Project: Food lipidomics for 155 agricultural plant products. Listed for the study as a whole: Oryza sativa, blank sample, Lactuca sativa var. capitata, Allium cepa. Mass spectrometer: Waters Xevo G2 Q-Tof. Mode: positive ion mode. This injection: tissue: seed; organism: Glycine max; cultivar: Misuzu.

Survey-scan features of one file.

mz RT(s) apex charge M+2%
949.687 355 5.4e3 1 29
895.727 355 5.0e3 - -
929.644 355 3.8e3 - -
816.649 355 3.5e3 - -
933.715 357 9.7e3 1 -
956.785 357 3.5e3 1 -
1021.787 359 2.0e4 1 23
1004.764 359 1.0e4 1 -
988.802 359 4.3e3 1 -
902.740 361 1.1e5 1 -
842.683 361 8.7e4 1 21
1026.770 361 4.3e3 - -
854.682 363 5.0e4 1 -
916.754 363 3.5e3 1 -
950.790 365 1.0e4 1 -
972.779 365 1.0e4 1 -
955.757 365 8.6e3 - -
918.748 365 3.9e3 - -
908.729 368 1.1e5 1 -
680.580 368 7.2e4 1 11
870.703 368 2.1e4 1 -
944.754 368 6.5e3 - -
945.732 368 3.2e3 - -
904.755 370 2.1e5 1 21
976.811 370 1.3e4 1 28
666.635 370 7.4e3 1 -
869.716 370 4.2e3 - -
949.768 370 3.6e3 - -
861.652 370 3.4e3 - -
856.698 372 1.7e5 1 20
828.643 372 1.7e4 - -
997.790 372 1.5e4 1 27
980.764 372 8.2e3 1 -
946.791 372 5.9e3 1 -
968.751 372 2.5e3 - -
930.771 374 3.3e5 1 -
818.683 374 3.0e4 1 19
972.802 374 1.0e4 - -
895.739 374 4.2e3 1 94
830.682 376 1.8e4 1 -
